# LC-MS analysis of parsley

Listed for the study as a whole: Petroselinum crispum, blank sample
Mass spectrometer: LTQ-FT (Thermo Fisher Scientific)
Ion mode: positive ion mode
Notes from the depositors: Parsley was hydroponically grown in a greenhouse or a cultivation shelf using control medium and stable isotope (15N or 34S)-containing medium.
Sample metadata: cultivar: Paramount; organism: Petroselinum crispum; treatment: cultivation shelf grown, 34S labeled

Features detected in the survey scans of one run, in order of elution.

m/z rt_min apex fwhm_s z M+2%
363.1647 38.39 4.1e4 35 - -
766.2383 38.39 3.8e4 20 - -
749.2121 38.39 2.0e4 19 - -
307.0921 38.39 1.7e4 44 - -
485.2221 38.39 1.6e4 23 - -
595.1642 38.45 4.6e4 23 - -
411.1124 38.45 1.9e4 28 - -
525.1548 38.45 1.4e4 20 - -
520.2021 38.52 1.3e5 28 - -
801.2228 38.52 7.8e4 16 - -
503.1754 38.52 3.5e4 19 - -
341.1230 38.52 2.9e4 15 - -
630.2012 38.52 2.7e4 28 - -
627.2016 38.52 1.3e4 23 - -
464.1383 38.59 9.9e4 20 - -
678.2369 38.59 7.9e4 35 1 8
333.1903 38.59 6.8e4 20 - -
350.2166 38.59 2.6e4 16 - -
346.1486 38.59 2.3e4 23 - -
668.2742 38.59 1.4e4 34 - -
681.2489 38.66 1.6e5 22 1 -
701.2642 38.66 3.1e4 26 1 -
404.2271 38.66 1.8e4 14 - -
718.2892 38.66 1.4e4 23 - -
373.1129 38.73 8.6e4 25 1 -
325.1391 38.73 2.4e4 18 - -
390.1392 38.73 2.3e4 29 - -
360.1273 38.73 2.2e4 9 - -
355.1024 38.73 1.7e4 22 - -
526.2505 38.73 1.6e4 37 - -
505.2179 38.73 1.6e4 24 - -
518.2443 38.78 4.6e4 20 1 -
501.2162 38.78 4.0e4 20 1 -
499.2379 38.82 8.4e4 63 1 -
463.1445 38.82 2.9e4 23 - -
391.1959 38.82 1.5e4 15 - -
515.1391 38.87 3.6e4 27 - -
540.2645 38.87 3.2e4 17 - -
535.1077 38.87 2.1e4 18 - -
977.3384 38.87 1.6e4 28 - -
813.2077 38.92 1.2e5 22 1 13
550.1766 38.92 1.2e5 27 1 -
425.0922 38.92 5.3e4 30 - -
533.1492 38.92 3.6e4 27 - -
387.2011 38.92 3.5e4 20 - -
614.3246 38.92 2.0e4 14 - -
463.2169 38.97 4.3e4 14 1 -
509.2224 38.97 3.7e4 24 1 -
480.2442 38.97 3.0e4 19 - -
851.4107 38.97 2.8e4 17 - -
400.2171 38.97 2.7e4 14 - -
412.1421 38.97 1.8e4 26 - -
631.2606 38.97 1.6e4 17 - -
537.1963 39.01 2.4e4 30 - -
617.3362 39.01 1.3e4 12 - -
589.2597 39.06 8.2e4 21 1 -
595.1650 39.06 5.0e4 18 1 -
465.2335 39.06 3.5e4 12 - -
683.2665 39.06 3.5e4 27 1 -
453.1501 39.06 2.9e4 25 - -
483.1941 39.06 2.1e4 39 1 -
456.1596 39.10 1.8e4 15 - -
500.1755 39.13 1.5e4 25 - -
565.1180 39.17 2.1e4 16 - -
773.2152 39.17 1.8e4 22 - -
701.2665 39.23 2.3e4 20 1 -
751.2732 39.23 1.9e4 13 - -
742.2892 39.23 1.4e4 16 - -
456.2127 39.29 2.5e4 26 - -
366.1775 39.29 1.3e4 13 - -
311.1274 39.35 5.5e4 28 1 -
719.2168 39.35 2.6e4 24 1 -
760.3014 39.35 2.4e4 23 - -
494.1497 39.35 2.4e4 19 - -
809.2306 39.35 2.0e4 18 - -
735.1850 39.35 1.9e4 20 - -
563.2108 39.39 3.0e4 14 - -
758.2842 39.39 2.3e4 28 - -
323.1270 39.39 2.2e4 43 1 -
524.2352 39.39 2.0e4 24 - -
770.2672 39.39 2.0e4 25 - -
496.1445 39.39 2.0e4 38 - -
1127.6294 39.39 1.8e4 22 - -
959.6735 39.39 1.6e4 107 - -
614.7392 39.39 1.5e4 94 - -
581.2206 39.39 1.3e4 16 - -
668.2265 39.44 2.8e4 31 - -
964.8289 39.44 2.2e4 37 - -
753.2468 39.44 1.8e4 22 - -
684.1768 39.44 1.6e4 28 - -
749.1813 39.44 1.4e4 16 - -
307.0809 39.49 3.0e4 21 - -
431.1543 39.49 1.9e4 25 - -
361.1487 39.49 1.3e4 9 - -
602.2537 39.53 5.6e4 17 1 -
486.1607 39.53 5.1e4 24 1 -
482.1635 39.53 3.7e4 23 - -
800.2817 39.53 3.4e4 20 - -
511.2375 39.53 1.9e4 9 - -
466.1914 39.53 1.5e4 25 - -
